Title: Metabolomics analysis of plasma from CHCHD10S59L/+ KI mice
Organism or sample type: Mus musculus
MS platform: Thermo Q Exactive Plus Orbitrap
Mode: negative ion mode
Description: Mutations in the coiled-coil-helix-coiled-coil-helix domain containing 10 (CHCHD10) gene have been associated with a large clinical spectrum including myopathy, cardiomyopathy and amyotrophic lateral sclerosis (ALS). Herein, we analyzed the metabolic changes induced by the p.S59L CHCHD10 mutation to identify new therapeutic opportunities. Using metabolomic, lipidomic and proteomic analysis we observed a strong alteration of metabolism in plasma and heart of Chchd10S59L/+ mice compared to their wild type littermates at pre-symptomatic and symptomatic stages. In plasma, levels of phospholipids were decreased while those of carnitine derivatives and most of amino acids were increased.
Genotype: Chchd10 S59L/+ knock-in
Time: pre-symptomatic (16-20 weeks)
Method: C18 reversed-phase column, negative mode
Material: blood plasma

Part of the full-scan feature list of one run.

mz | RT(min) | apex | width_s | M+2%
357.240 | 10.16 | 1.9e5 | 7 | -
118.926 | 10.17 | 3.7e5 | 2 | -
428.227 | 10.18 | 2.1e5 | 4 | -
311.151 | 10.18 | 2.3e5 | 5 | -
103.919 | 10.19 | 3.7e5 | 74 | -
466.222 | 10.19 | 1.7e5 | 4 | -
185.081 | 10.19 | 1.6e5 | 9 | -
241.108 | 10.20 | 4.1e5 | 8 | -
221.058 | 10.20 | 2.4e5 | 4 | -
397.235 | 10.20 | 1.9e5 | 7 | -
325.214 | 10.21 | 1.0e6 | 3 | -
291.122 | 10.21 | 5.8e5 | 3 | -
118.926 | 10.21 | 3.4e5 | 4 | -
393.202 | 10.21 | 1.5e5 | 3 | -
372.214 | 10.22 | 3.8e5 | 3 | -
326.217 | 10.22 | 2.0e5 | 3 | -
211.097 | 10.22 | 2.4e5 | 5 | -
359.110 | 10.22 | 1.7e5 | 4 | -
245.140 | 10.23 | 6.6e5 | 3 | -
239.090 | 10.23 | 3.6e5 | 3 | -
589.434 | 10.23 | 1.9e5 | 3 | -
444.218 | 10.23 | 1.7e5 | 4 | -
307.078 | 10.23 | 1.5e5 | 2 | -
259.155 | 10.24 | 2.3e5 | 3 | -
285.135 | 10.25 | 6.5e5 | 4 | -
347.162 | 10.25 | 2.5e5 | 9 | -
227.129 | 10.25 | 5.1e5 | 4 | -
288.161 | 10.25 | 2.6e5 | 3 | -
329.161 | 10.26 | 1.9e5 | 8 | -
307.117 | 10.26 | 1.6e5 | 3 | -
269.046 | 10.26 | 1.8e5 | 3 | -
100.932 | 10.27 | 3.0e5 | 2 | -
117.918 | 10.27 | 6.4e5 | 39 | -
114.933 | 10.27 | 6.3e5 | 10 | -
295.117 | 10.28 | 2.9e5 | 4 | -
199.097 | 10.28 | 2.1e5 | 3 | -
362.120 | 10.28 | 8.4e5 | 3 | -
423.212 | 10.28 | 4.1e5 | 3 | -
356.103 | 10.28 | 3.1e5 | 3 | -
313.178 | 10.28 | 2.9e5 | 9 | -
420.139 | 10.28 | 2.8e5 | 4 | -
284.104 | 10.28 | 2.5e5 | 3 | -
430.108 | 10.28 | 2.3e5 | 3 | -
424.091 | 10.28 | 1.6e5 | 3 | -
256.156 | 10.29 | 9.0e5 | 49 | -
153.018 | 10.29 | 3.2e5 | 3 | -
248.127 | 10.29 | 2.8e5 | 3 | -
323.021 | 10.29 | 2.3e5 | 3 | -
421.041 | 10.29 | 2.1e5 | 4 | -
450.248 | 10.29 | 2.0e5 | 2 | -
472.230 | 10.29 | 1.9e5 | 2 | -
447.198 | 10.29 | 1.6e5 | 3 | -
139.112 | 10.29 | 4.8e5 | 4 | -
353.054 | 10.29 | 4.0e5 | 4 | -
118.926 | 10.29 | 3.7e5 | 4 | -
425.217 | 10.29 | 2.3e5 | 2 | -
313.120 | 10.29 | 1.7e5 | 3 | -
310.098 | 10.29 | 1.7e5 | 4 | -
346.036 | 10.29 | 1.5e5 | 4 | -
285.066 | 10.30 | 6.7e5 | 4 | -
326.071 | 10.30 | 2.5e5 | 3 | -
337.003 | 10.30 | 2.0e5 | 7 | -
427.058 | 10.30 | 1.8e5 | 4 | -
239.069 | 10.30 | 1.6e5 | 4 | -
212.129 | 10.30 | 1.5e5 | 3 | -
183.102 | 10.30 | 6.8e5 | 3 | -
359.071 | 10.30 | 5.5e5 | 3 | -
232.127 | 10.31 | 1.8e5 | 6 | -
281.054 | 10.31 | 1.5e5 | 3 | -
258.171 | 10.31 | 1.8e5 | 5 | -
413.266 | 10.31 | 3.1e5 | 5 | -
335.014 | 10.31 | 1.7e5 | 6 | -
400.996 | 10.32 | 2.7e5 | 6 | -
117.918 | 10.32 | 6.4e5 | 12 | -
253.050 | 10.32 | 3.8e5 | 6 | -
222.942 | 10.32 | 2.1e5 | 5 | -
299.112 | 10.32 | 1.6e5 | 7 | -
439.243 | 10.33 | 3.1e5 | 3 | -
220.945 | 10.33 | 2.5e5 | 6 | -
419.186 | 10.33 | 1.5e5 | 4 | -
335.004 | 10.33 | 3.3e5 | 6 | -
321.183 | 10.33 | 2.0e5 | 3 | -
241.106 | 10.34 | 4.7e5 | 3 | -
153.018 | 10.34 | 3.0e5 | 3 | -
253.145 | 10.35 | 3.0e5 | 4 | -
291.122 | 10.35 | 5.6e5 | 4 | -
359.109 | 10.35 | 1.5e5 | 3 | -
389.182 | 10.35 | 2.4e5 | 8 | -
425.267 | 10.35 | 1.6e5 | 3 | -
257.140 | 10.36 | 4.2e5 | 4 | -
440.277 | 10.36 | 3.3e5 | 3 | -
271.156 | 10.36 | 3.1e5 | 8 | -
166.050 | 10.36 | 1.6e5 | 4 | -
118.926 | 10.38 | 3.2e5 | 2 | -
500.278 | 10.38 | 1.5e5 | 3 | -
357.240 | 10.39 | 6.4e5 | 4 | -
367.224 | 10.39 | 2.4e5 | 5 | -
428.112 | 10.39 | 7.9e5 | 4 | 31
157.086 | 10.39 | 3.0e5 | 4 | -
185.118 | 10.40 | 9.8e5 | 4 | -
370.224 | 10.40 | 2.0e5 | 10 | -
433.293 | 10.40 | 3.0e5 | 4 | -
273.135 | 10.41 | 6.6e5 | 4 | -
401.266 | 10.41 | 2.3e5 | 4 | -
295.117 | 10.42 | 2.0e5 | 4 | -
242.176 | 10.44 | 4.1e5 | 4 | -
364.022 | 10.44 | 3.1e5 | 7 | -
141.091 | 10.44 | 2.7e5 | 4 | -
428.206 | 10.44 | 1.8e5 | 4 | -
281.140 | 10.44 | 1.5e5 | 9 | -
227.129 | 10.44 | 3.9e5 | 5 | -
313.128 | 10.45 | 1.7e5 | 3 | -
200.129 | 10.45 | 9.0e5 | 3 | -
245.140 | 10.45 | 9.0e5 | 4 | -
259.119 | 10.45 | 4.9e5 | 3 | -
323.109 | 10.45 | 2.8e5 | 4 | -
268.117 | 10.45 | 1.5e5 | 3 | -
255.122 | 10.46 | 6.6e5 | 4 | -
207.012 | 10.46 | 4.7e5 | 14 | -
317.092 | 10.46 | 1.4e5 | 3 | -
114.933 | 10.46 | 6.4e5 | 8 | -
173.118 | 10.46 | 2.3e5 | 4 | -
357.193 | 10.46 | 1.6e5 | 4 | -
118.926 | 10.47 | 3.6e5 | 1 | -
299.150 | 10.48 | 4.7e5 | 4 | -
239.048 | 10.48 | 4.4e5 | 3 | 36
211.097 | 10.48 | 2.9e5 | 4 | -
389.222 | 10.48 | 2.1e5 | 4 | -
485.197 | 10.48 | 1.7e5 | 5 | -
609.317 | 10.49 | 3.8e5 | 4 | -
385.235 | 10.49 | 2.7e5 | 5 | -
359.256 | 10.49 | 1.8e5 | 4 | -
475.204 | 10.50 | 4.6e5 | 3 | -
118.926 | 10.50 | 3.3e5 | 3 | -
239.078 | 10.50 | 1.9e5 | 13 | -
397.188 | 10.50 | 1.5e5 | 3 | -
197.118 | 10.52 | 4.5e5 | 3 | -
516.275 | 10.52 | 1.7e5 | 5 | -
335.172 | 10.52 | 4.0e5 | 3 | -
289.166 | 10.52 | 3.1e5 | 3 | -
301.039 | 10.52 | 2.1e5 | 4 | -
261.171 | 10.53 | 8.2e5 | 4 | -
548.371 | 10.53 | 1.7e5 | 3 | -
266.989 | 10.54 | 2.4e5 | 4 | 34
239.129 | 10.54 | 1.9e5 | 5 | -
329.159 | 10.54 | 1.8e5 | 3 | -
497.197 | 10.54 | 1.5e5 | 3 | -
411.251 | 10.54 | 3.0e5 | 9 | -
325.166 | 10.54 | 2.0e5 | 5 | -
372.239 | 10.54 | 2.4e5 | 3 | -
239.090 | 10.54 | 1.7e5 | 6 | -
360.240 | 10.54 | 1.7e5 | 3 | -
364.136 | 10.55 | 2.9e5 | 3 | -
118.926 | 10.56 | 3.6e5 | 1 | -
421.187 | 10.56 | 1.9e5 | 3 | -
183.102 | 10.56 | 1.5e5 | 5 | -
272.151 | 10.56 | 9.2e5 | 4 | -
213.113 | 10.57 | 5.4e5 | 4 | -
159.102 | 10.57 | 6.2e5 | 11 | -
257.140 | 10.57 | 4.2e5 | 7 | -
117.924 | 10.57 | 2.2e5 | 52 | -
214.108 | 10.58 | 2.6e5 | 6 | -
117.918 | 10.58 | 8.2e5 | 18 | -
114.933 | 10.58 | 6.9e5 | 10 | -
271.156 | 10.58 | 2.6e5 | 4 | -
273.135 | 10.58 | 3.4e5 | 4 | -
403.198 | 10.58 | 2.0e5 | 6 | -
257.103 | 10.58 | 1.6e5 | 7 | -
589.390 | 10.59 | 5.5e5 | 3 | -
157.011 | 10.59 | 3.5e5 | 170 | -
366.241 | 10.59 | 2.7e5 | 4 | -
441.171 | 10.59 | 5.8e5 | 3 | -
682.320 | 10.59 | 5.8e5 | 7 | -
413.266 | 10.59 | 5.6e5 | 4 | -
503.214 | 10.59 | 2.8e5 | 3 | -
207.967 | 10.59 | 1.8e5 | 5 | -
75.007 | 10.60 | 5.2e5 | 69 | -
61.987 | 10.60 | 4.2e5 | 2 | -
453.191 | 10.60 | 2.5e5 | 4 | -
134.864 | 10.60 | 1.6e5 | 21 | -
132.922 | 10.60 | 7.8e5 | 108 | -
100.932 | 10.60 | 6.8e5 | 1 | -
128.949 | 10.60 | 5.6e5 | 6 | -
118.926 | 10.60 | 4.5e5 | 4 | -
132.941 | 10.60 | 3.6e5 | 5 | -
100.925 | 10.60 | 3.0e5 | 37 | -
126.904 | 10.60 | 2.2e5 | 7 | -
128.959 | 10.60 | 1.7e5 | 4 | -
331.176 | 10.60 | 1.5e5 | 4 | -
305.137 | 10.61 | 3.8e5 | 4 | -
185.081 | 10.61 | 3.1e5 | 2 | -
610.301 | 10.61 | 2.2e5 | 6 | -
317.161 | 10.61 | 2.1e5 | 3 | -
110.975 | 10.61 | 1.9e5 | 8 | -
750.307 | 10.61 | 1.8e5 | 4 | -
442.173 | 10.61 | 1.5e5 | 4 | -
259.119 | 10.61 | 2.3e5 | 3 | -
225.113 | 10.61 | 2.0e5 | 6 | -
146.960 | 10.62 | 6.2e5 | 65 | -
415.282 | 10.62 | 1.9e5 | 4 | -
